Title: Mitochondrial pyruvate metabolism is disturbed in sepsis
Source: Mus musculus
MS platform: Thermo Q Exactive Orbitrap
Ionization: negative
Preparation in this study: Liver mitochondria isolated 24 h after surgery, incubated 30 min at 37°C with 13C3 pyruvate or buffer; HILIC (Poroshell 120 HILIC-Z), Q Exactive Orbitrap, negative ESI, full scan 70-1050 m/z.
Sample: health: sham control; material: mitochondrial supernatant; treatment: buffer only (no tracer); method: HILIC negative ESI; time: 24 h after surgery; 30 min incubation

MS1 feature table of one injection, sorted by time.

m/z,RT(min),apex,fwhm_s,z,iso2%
219.050,26.82,3.0e5,6,-,-
508.375,26.83,3.5e5,13,-,-
128.950,26.84,1.1e6,198,-,-
379.222,26.84,6.0e5,17,-,-
249.149,26.84,4.1e5,12,-,-
224.165,26.85,8.2e6,16,1,-
327.235,26.85,1.6e6,24,-,-
511.375,26.85,3.6e5,12,-,-
380.242,26.86,6.1e5,25,-,-
292.154,26.86,4.0e5,24,-,-
428.312,26.86,3.4e5,3,-,-
439.280,26.88,3.9e5,33,-,-
313.212,26.89,2.1e6,24,-,-
271.202,26.89,5.1e5,19,-,-
295.238,26.90,1.5e6,41,-,-
372.237,26.90,1.5e6,34,1,-
213.149,26.90,4.2e5,28,-,-
251.176,26.90,3.9e5,13,-,-
213.074,26.90,3.3e5,34,-,-
351.235,26.90,3.1e5,11,-,-
152.072,26.90,3.0e5,11,-,-
293.186,26.91,1.5e6,13,-,-
263.164,26.91,4.0e5,17,-,-
297.253,26.92,3.0e5,11,-,-
357.274,26.93,1.2e6,27,-,-
290.196,26.94,1.4e6,17,-,-
275.185,26.94,1.4e6,22,-,-
265.180,26.94,1.3e6,17,1,-
262.180,26.94,1.0e6,25,-,-
125.097,26.95,1.6e6,25,-,-
72.993,26.95,3.0e5,10,-,-
314.215,26.96,3.7e5,22,-,-
371.245,26.96,3.5e5,15,-,-
650.475,26.97,1.3e6,10,1,-
716.532,26.97,9.8e5,9,1,-
370.241,26.97,4.1e5,21,-,-
355.294,26.97,4.0e5,40,-,-
241.155,26.97,3.3e5,17,-,-
385.232,26.97,3.3e5,9,-,-
494.395,26.97,3.1e5,10,-,-
130.087,26.97,3.0e5,16,-,-
677.485,26.98,1.3e6,11,-,-
666.469,26.98,7.0e5,12,1,-
652.491,26.98,5.8e5,7,-,-
367.274,26.98,5.7e5,11,-,-
435.247,26.98,3.5e5,16,-,-
368.257,26.99,1.5e6,12,-,-
736.530,26.99,1.3e6,10,1,-
449.262,27.00,4.0e6,12,1,-
531.266,27.00,4.8e5,10,-,-
324.180,27.00,3.0e5,8,-,-
280.178,27.01,4.8e5,14,-,-
463.247,27.01,4.4e5,11,-,-
735.526,27.02,3.0e6,10,-,-
128.108,27.02,2.3e6,11,-,-
369.238,27.02,1.9e6,27,-,-
757.508,27.02,9.5e5,10,1,-
403.236,27.02,5.0e5,10,-,-
648.459,27.02,4.4e5,13,-,-
345.193,27.02,3.5e5,18,-,-
699.534,27.02,3.3e5,10,-,-
430.255,27.02,6.4e5,13,-,-
678.488,27.02,5.4e5,10,-,-
663.469,27.02,4.8e5,14,-,-
594.412,27.02,3.8e5,11,-,-
397.233,27.02,3.5e5,21,-,-
370.267,27.02,3.1e5,7,-,-
309.217,27.03,4.5e6,17,1,-
467.185,27.03,1.4e6,13,-,-
367.270,27.03,1.3e6,12,1,-
220.134,27.03,8.1e5,19,-,-
401.337,27.03,3.8e5,15,-,-
367.247,27.05,9.9e5,10,-,-
393.274,27.05,3.3e5,9,-,-
349.219,27.05,3.2e5,11,-,-
124.040,27.05,3.1e5,12,-,-
278.175,27.06,3.3e6,15,-,-
707.568,27.06,8.1e5,10,1,-
717.515,27.06,4.0e5,13,-,-
371.290,27.06,3.5e5,23,-,-
367.268,27.07,9.3e5,5,-,-
469.364,27.08,3.4e5,21,-,-
395.290,27.09,2.5e6,38,1,-
279.178,27.09,5.4e5,17,-,-
481.328,27.09,3.5e5,13,-,-
339.299,27.10,8.0e6,21,-,-
285.217,27.10,6.5e5,35,-,-
296.204,27.10,6.1e5,21,-,-
252.196,27.11,1.5e6,18,1,-
169.087,27.11,1.0e6,17,-,-
169.123,27.11,7.5e5,42,-,-
377.274,27.11,5.3e5,20,-,-
305.207,27.11,4.0e5,21,-,-
376.280,27.11,3.4e5,18,-,-
769.396,27.11,3.2e5,11,-,-
245.186,27.12,2.3e6,19,1,-
212.201,27.12,5.9e5,13,-,-
200.092,27.12,3.3e5,22,-,-
368.206,27.12,3.0e5,12,-,-
339.263,27.13,8.9e5,22,-,-
662.474,27.13,3.7e5,7,-,-
341.206,27.13,3.3e5,24,-,-
349.247,27.14,5.5e6,21,1,-
340.303,27.14,1.7e6,21,-,-
480.344,27.14,1.6e6,21,-,-
326.314,27.15,4.4e5,10,-,-
355.230,27.16,2.9e6,17,-,-
98.025,27.16,3.5e5,78,-,-
124.040,27.16,3.4e5,56,-,-
653.620,27.17,8.3e5,11,1,-
401.328,27.17,4.8e5,24,-,-
481.347,27.17,4.6e5,19,-,-
238.140,27.17,4.4e5,13,-,-
395.326,27.17,4.4e5,26,-,-
387.212,27.17,3.1e5,10,-,-
429.296,27.17,3.0e5,17,-,-
507.344,27.17,3.0e5,10,-,-
334.237,27.18,5.1e6,13,1,-
295.201,27.18,3.5e6,23,-,-
168.103,27.18,8.6e5,35,-,-
293.222,27.18,8.5e5,22,-,-
422.293,27.18,8.4e5,15,-,-
667.618,27.18,5.3e5,10,-,-
405.274,27.18,5.2e5,45,-,-
234.975,27.18,3.5e5,49,-,-
396.274,27.18,3.2e5,9,-,-
327.191,27.19,9.2e5,16,-,-
436.309,27.19,6.3e5,17,-,-
237.136,27.20,2.8e6,17,-,-
408.308,27.20,2.7e6,14,-,-
427.353,27.20,3.3e5,13,-,-
621.521,27.21,7.1e5,12,-,-
315.227,27.21,6.7e5,19,-,-
341.170,27.21,3.3e5,14,-,-
251.152,27.22,4.0e6,14,1,-
375.276,27.22,1.5e6,22,-,-
414.369,27.22,1.4e6,17,1,-
666.615,27.22,1.1e6,11,-,-
386.253,27.22,7.3e5,41,-,-
607.505,27.22,5.2e5,20,-,-
283.201,27.22,4.4e5,20,-,-
485.432,27.22,3.4e5,11,-,-
490.312,27.22,3.3e5,7,-,-
102.056,27.22,3.0e5,11,-,-
254.212,27.22,3.0e5,8,-,-
435.285,27.23,2.3e6,14,1,-
316.211,27.23,9.4e5,20,-,-
366.299,27.23,6.5e5,15,-,-
281.186,27.23,4.0e5,16,-,-
300.236,27.23,3.8e5,18,-,-
329.243,27.24,3.0e6,13,1,-
328.311,27.24,1.8e6,14,-,-
227.212,27.24,8.4e5,11,-,-
409.311,27.24,5.5e5,13,-,-
323.185,27.24,4.3e5,13,-,-
258.170,27.24,3.8e5,15,-,-
386.326,27.24,3.7e5,13,-,-
207.150,27.24,3.1e5,11,-,-
99.009,27.24,9.5e5,196,-,-
447.133,27.24,5.0e5,11,-,-
332.221,27.24,3.5e5,10,-,-
566.454,27.24,3.4e5,22,-,-
340.247,27.24,3.3e5,18,-,-
330.182,27.25,8.5e5,17,-,-
570.485,27.26,9.9e5,11,1,-
326.163,27.26,5.7e5,13,-,-
290.175,27.26,5.6e5,16,-,-
194.082,27.26,4.0e5,30,-,-
579.472,27.26,4.0e5,5,-,-
142.095,27.26,3.2e5,25,-,-
394.270,27.27,1.4e6,22,-,-
557.490,27.27,8.9e5,9,1,-
525.391,27.27,8.7e5,9,-,-
313.181,27.27,6.7e5,11,-,-
313.200,27.27,5.7e5,17,-,-
394.181,27.27,5.5e5,10,-,-
364.258,27.27,3.8e5,12,-,-
253.163,27.27,3.7e5,9,-,-
389.300,27.27,3.7e5,8,-,-
325.157,27.28,4.9e5,12,-,-
461.358,27.28,4.2e5,9,-,-
86.061,27.28,3.0e5,87,-,-
278.211,27.30,5.1e5,24,-,-
312.178,27.31,3.7e6,13,-,-
299.232,27.31,2.0e6,22,-,-
609.521,27.31,8.8e5,16,1,-
501.390,27.31,7.6e5,11,-,-
225.168,27.31,4.0e5,13,-,-
397.306,27.32,1.9e6,29,1,-
337.284,27.32,1.7e6,24,1,-
234.149,27.32,7.1e5,19,-,-
306.182,27.32,4.7e5,28,-,-
267.207,27.32,4.6e5,22,-,-
425.264,27.32,4.0e5,159,-,-
270.206,27.33,7.4e6,25,1,-
330.227,27.33,4.3e6,25,1,-
387.248,27.33,8.7e5,21,-,-
378.227,27.33,4.3e5,22,-,-
433.270,27.33,3.7e5,127,-,-
370.241,27.33,3.4e5,14,-,-
126.129,27.34,2.5e6,14,-,-
252.160,27.34,1.9e6,25,-,-
318.182,27.34,1.4e6,31,-,-
251.176,27.34,1.0e6,16,-,-
310.212,27.34,3.9e5,12,-,-
209.165,27.34,3.2e5,3,-,-
513.391,27.35,1.4e6,13,1,-
340.178,27.35,4.8e5,13,-,-
597.521,27.35,4.6e5,13,-,-
347.232,27.35,3.3e5,20,-,-
331.266,27.35,3.2e5,8,-,-
200.092,27.35,3.0e5,13,-,-
224.201,27.36,7.8e5,13,-,-
362.231,27.36,3.3e5,5,-,-
395.273,27.36,3.1e5,14,-,-
499.374,27.37,3.4e5,9,-,-
416.264,27.39,3.3e5,15,-,-
396.238,27.40,3.4e5,70,-,-
265.191,27.40,3.4e5,18,-,-
511.375,27.41,7.2e5,16,-,-
271.190,27.41,4.0e5,10,-,-
264.159,27.41,3.7e5,56,-,-
394.331,27.42,3.1e5,10,-,-
362.279,27.43,9.6e5,13,-,-
316.167,27.43,8.2e5,19,-,-
237.116,27.43,6.7e5,12,-,-
167.071,27.43,6.3e5,16,-,-
373.261,27.43,4.5e5,19,-,-
401.264,27.43,4.1e5,16,-,-
292.154,27.43,3.7e5,14,-,-
411.248,27.43,3.0e5,19,-,-
277.180,27.44,2.4e6,12,1,-
419.290,27.44,1.2e6,29,-,-
294.217,27.44,5.0e5,28,-,-
444.307,27.44,4.0e5,16,-,-
401.337,27.44,3.8e5,16,-,-
494.395,27.44,3.7e5,13,-,-
265.199,27.44,3.6e5,18,-,-
171.122,27.44,3.4e5,14,-,-
509.359,27.45,7.5e5,31,-,-
194.155,27.45,5.5e5,25,-,-
253.180,27.45,3.2e5,10,-,-
325.248,27.46,6.7e5,47,-,-
248.165,27.46,4.5e5,57,-,-
320.179,27.46,4.4e5,30,-,-
329.206,27.47,1.3e6,16,-,-
437.265,27.47,4.7e5,58,-,-
379.222,27.47,3.3e5,19,-,-
313.248,27.48,1.2e6,16,-,-
429.324,27.48,8.1e5,43,-,-
361.247,27.48,3.9e5,14,-,-
507.344,27.50,4.6e5,17,-,-
469.364,27.50,3.3e5,22,-,-
377.243,27.50,3.3e5,29,-,-
495.307,27.51,3.1e5,19,-,-
197.118,27.52,6.9e5,28,-,-
410.253,27.52,6.7e5,91,-,-
352.156,27.52,3.7e5,55,-,-
332.162,27.52,3.2e5,9,-,-
315.199,27.52,3.1e5,12,-,-
254.212,27.53,1.8e6,15,-,-
331.237,27.53,6.5e5,15,-,-
451.280,27.53,6.2e5,25,-,-
283.190,27.53,5.3e5,16,-,-
389.256,27.53,4.0e5,22,-,-
467.348,27.53,3.0e5,13,-,-
250.144,27.54,4.1e6,16,-,-
454.372,27.54,2.1e6,25,-,-
287.221,27.54,7.5e5,17,-,-
368.206,27.54,3.1e5,13,-,-
328.247,27.55,1.1e6,24,-,-
405.274,27.55,3.1e5,9,-,-
393.347,27.56,7.1e6,49,1,-
332.269,27.56,8.7e5,16,-,-
372.248,27.56,4.1e5,14,-,-
335.232,27.56,3.9e5,50,-,-
354.282,27.56,3.5e5,17,-,-
439.317,27.56,3.3e5,19,-,-
453.369,27.57,7.8e6,27,-,-
455.311,27.57,4.7e5,27,-,-
381.274,27.58,6.8e6,12,-,-
348.216,27.58,1.7e6,16,-,-
362.243,27.58,4.1e5,18,-,-
354.263,27.58,3.2e5,7,-,-
282.225,27.58,3.1e5,8,-,-
193.123,27.59,2.0e6,18,-,-
251.147,27.59,6.1e5,16,-,-
206.155,27.59,4.8e5,18,-,-
309.253,27.60,5.8e6,14,1,-
536.406,27.60,5.9e5,14,-,-
223.145,27.60,3.2e5,20,-,-
293.186,27.60,3.0e5,28,-,-
382.277,27.61,1.5e6,12,-,-
407.254,27.61,3.0e5,15,-,-
397.269,27.62,9.8e5,63,-,-
321.253,27.62,7.6e5,22,-,-
349.219,27.62,4.2e5,14,-,-
243.196,27.62,3.9e5,11,-,-
145.014,27.62,3.1e5,10,-,-
345.229,27.63,2.4e6,14,1,32
294.206,27.63,1.9e6,18,-,-
565.422,27.63,5.7e5,13,-,-
401.256,27.63,3.1e5,12,-,-
592.469,27.64,7.3e5,11,-,-
438.341,27.64,3.6e5,22,-,-
181.123,27.65,5.0e5,124,-,-
365.279,27.66,1.2e6,24,1,-
421.306,27.66,3.2e5,16,-,-
437.337,27.67,1.4e6,27,-,-
316.247,27.67,1.4e6,16,-,-
593.473,27.67,3.0e5,6,-,-
364.208,27.68,1.2e6,13,-,-
357.310,27.68,6.6e5,22,-,-
265.180,27.68,3.9e5,17,-,-
395.262,27.69,5.3e5,16,-,-
636.568,27.69,5.0e5,11,-,-
213.168,27.69,3.5e5,16,-,-
212.092,27.69,3.4e5,228,-,-
353.198,27.69,3.0e5,5,-,-
409.312,27.69,3.1e5,8,-,-
684.345,27.69,3.0e5,6,-,-
421.269,27.70,6.6e5,26,-,-
307.201,27.70,4.5e5,16,-,-
295.209,27.70,3.5e5,16,-,-
253.180,27.70,3.4e5,17,-,-
394.258,27.71,2.0e6,17,-,-
312.216,27.72,9.5e6,18,-,-
277.191,27.72,3.6e5,21,-,-
282.214,27.72,3.5e5,12,-,-
408.308,27.73,1.3e6,16,-,-
422.293,27.73,4.3e5,16,-,-
436.309,27.73,3.9e5,14,-,-
142.095,27.73,3.5e5,9,-,-
426.304,27.73,3.0e5,11,-,-
332.185,27.74,3.5e5,21,-,-
310.212,27.74,3.4e5,11,-,-
338.232,27.75,4.7e6,16,1,-
252.196,27.75,3.1e6,17,1,-
313.220,27.75,1.7e6,18,-,-
579.510,27.75,4.3e5,11,-,-
242.212,27.75,4.0e5,13,-,-
302.196,27.75,3.1e5,20,-,-
359.261,27.75,3.0e5,11,-,-
482.396,27.78,5.0e5,18,-,-
408.238,27.78,4.4e5,25,-,-
100.926,27.78,3.4e5,30,-,-
272.222,27.79,1.4e6,30,-,-
248.201,27.79,4.0e5,21,-,-
256.166,27.79,3.1e5,20,-,-
345.237,27.80,3.9e5,18,-,-
369.246,27.80,3.0e5,18,-,-
172.134,27.81,1.5e6,16,-,-
294.217,27.81,7.2e5,16,-,-
338.251,27.81,3.8e5,18,-,-
481.347,27.81,3.3e5,20,-,-
532.375,27.82,5.4e5,13,-,-
366.263,27.82,5.1e5,13,-,-
332.221,27.82,3.4e5,40,-,-
212.080,27.82,3.3e5,41,-,-
212.070,27.82,3.3e5,4,-,-
386.326,27.82,3.1e5,14,-,-
409.342,27.83,7.2e6,14,1,-
192.139,27.83,2.0e6,20,-,-
403.295,27.83,3.0e5,14,-,-
337.248,27.84,1.7e6,22,-,-
256.227,27.84,9.9e5,25,-,-
345.274,27.84,3.4e5,30,-,-
255.171,27.85,3.3e5,7,-,-
274.144,27.87,4.0e5,15,-,-
123.012,27.87,3.2e5,16,-,-
219.050,27.87,3.1e5,9,-,-
103.040,27.89,7.7e6,41,1,-
208.097,27.89,6.7e5,17,-,-
200.092,27.89,3.2e5,92,-,-
288.217,27.90,7.1e5,18,-,-
336.216,27.91,7.5e5,61,-,-
438.332,27.91,3.3e5,3,-,-
294.242,27.92,1.5e6,13,-,-
437.301,27.92,1.0e6,53,1,-
396.293,27.92,4.9e5,43,-,-
439.280,27.92,4.5e5,70,-,-
455.384,27.92,4.5e5,28,-,-
277.143,27.92,4.5e5,22,-,-
493.327,27.92,3.2e5,13,-,-
498.354,27.92,1.3e6,12,1,-
427.317,27.92,9.9e5,34,-,-
366.227,27.92,7.3e5,126,-,-
395.363,27.92,6.7e5,21,-,-
401.279,27.92,5.5e5,21,-,-
172.142,27.92,4.9e5,22,-,-
451.353,27.92,4.6e5,22,-,-
312.180,27.92,4.0e5,122,-,-
196.170,27.92,3.4e5,18,-,-
374.264,27.92,3.1e5,2,-,-
405.238,27.92,3.1e5,15,-,-
461.301,27.92,3.0e5,18,-,-
445.198,27.93,5.3e5,13,-,-
375.276,27.94,5.4e6,19,1,31
315.170,27.95,4.0e5,12,-,-
324.253,27.95,3.7e5,36,-,-
